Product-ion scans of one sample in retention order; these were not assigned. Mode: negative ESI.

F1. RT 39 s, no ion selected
302.2	36
322.9	100
338.9	59
428.5	9
444.0	18
464.3	45

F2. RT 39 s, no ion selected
302.6	25
354.2	42
359.0	100
399.1	67
439.0	88
474.5	50
533.4	25
718.6	25

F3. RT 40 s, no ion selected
313.8	83
320.2	53
359.1	20
387.0	70
412.7	30
418.9	20
514.2	100
532.8	13

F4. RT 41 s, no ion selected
303.4	36
339.0	86
358.5	100
555.5	14
777.6	71
938.7	21

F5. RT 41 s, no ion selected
318.5	13
358.0	40
427.2	100
465.2	17
840.6	40

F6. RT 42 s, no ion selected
301.0	12
318.5	6
386.8	39
401.9	100
418.3	9
422.8	45
578.5	6

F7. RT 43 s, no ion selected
334.7	27
339.2	73
359.2	73
374.5	100

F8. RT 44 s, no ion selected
320.0	35
358.9	91
397.9	79
403.2	24
423.8	100
528.8	12

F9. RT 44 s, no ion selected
321.0	60
339.0	60
342.9	80
357.9	100
398.3	73
445.5	13
553.5	13

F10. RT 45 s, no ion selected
302.0	29
357.7	100
390.2	16
397.6	11
404.7	13
428.2	31
519.8	18
783.7	7

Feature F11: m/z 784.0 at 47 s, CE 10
303.1	23
329.0	24
334.0	19
357.1	19
365.1	23
390.0	25
391.0	23
403.9	19
410.0	30
412.0	35
463.9	23
480.0	27
496.0	29
520.0	24
535.9	29
559.9	58
599.9	28
619.9	22
624.0	22
663.9	28
699.9	27
783.8	100

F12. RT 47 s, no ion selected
358.3	74
364.0	15
384.4	100
398.9	52
464.4	81
503.9	67
663.4	22

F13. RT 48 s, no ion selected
308.8	13
320.0	13
341.6	33
358.4	100
386.2	30
451.1	40
471.6	40

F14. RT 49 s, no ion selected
304.0	57
342.3	100
358.9	79
368.5	50
375.5	14
387.7	100
395.6	36
405.8	36
422.9	86
427.1	43
430.8	29

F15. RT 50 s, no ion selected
318.7	5
358.3	100
378.8	9
404.2	14
418.7	5
437.2	9
450.6	11
464.7	5

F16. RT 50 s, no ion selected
301.5	10
340.4	64
358.8	100
394.0	10
458.2	21
463.6	26
575.6	13

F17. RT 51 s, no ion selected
301.6	26
342.9	42
358.9	100
402.5	11
408.0	47

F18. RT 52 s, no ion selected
405.0	100
684.4	19
719.8	15
852.7	11

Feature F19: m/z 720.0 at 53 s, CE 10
313.0	56
341.2	34
342.9	40
352.6	30
357.0	34
369.0	45
370.7	28
380.9	33
406.0	29
422.0	31
455.9	49
476.1	45
503.0	28
535.9	47
538.9	28
548.0	29
555.9	36
571.9	47
596.0	40
657.0	28
702.0	28
720.0	100

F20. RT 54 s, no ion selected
314.2	8
338.5	4
354.3	100
359.0	40
368.0	17
402.1	35
417.1	29
462.9	12
529.0	31
574.2	10

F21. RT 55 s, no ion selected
358.7	100
365.5	15
440.0	15

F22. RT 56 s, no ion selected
339.0	90
398.2	100
402.0	10
419.0	45
531.5	10
683.3	15

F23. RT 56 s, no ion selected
357.1	100
386.7	82
470.0	88
532.5	35

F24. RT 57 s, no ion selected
318.0	54
339.1	21
359.0	100
375.4	21
406.6	43
566.0	64

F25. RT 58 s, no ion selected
301.4	11
322.0	29
342.8	32
359.0	100
375.8	7
527.4	21

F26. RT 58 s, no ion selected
314.8	12
340.3	16
358.7	100
410.6	19
430.0	25
480.4	31
512.5	19
604.0	25

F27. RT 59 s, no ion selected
333.6	94
462.8	100
500.3	100
532.6	56

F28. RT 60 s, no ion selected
340.3	100
348.0	40
354.0	60
358.7	35
375.2	60
428.6	60
442.0	40
447.0	60
589.3	15

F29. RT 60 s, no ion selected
342.0	100
397.3	75
531.5	50

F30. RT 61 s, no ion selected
321.5	44
338.9	44
358.7	44
370.5	44
389.0	50
405.7	100
444.8	44
490.5	72
663.1	39

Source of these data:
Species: Mus musculus
Acquired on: ABI Sciex 5500 QTrap
Study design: Lipidomics of mouse embryonic lenses at E18.5 comparing Gpx4 knockout with wild type to test how GPX4 loss affects phospholipids and oxidized phospholipids. Four pooled lens samples per genotype were each acquired with three scan types.
Material: embryonic eye lens
Genotype: Gpx4 knockout
Time: embryonic day 18.5
Method: precursor scan 255, negative mode, C18
Sample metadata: chromatography: Reversed phase; Thermo Accucore C18 (100 x 4.6mm, 2um)
Data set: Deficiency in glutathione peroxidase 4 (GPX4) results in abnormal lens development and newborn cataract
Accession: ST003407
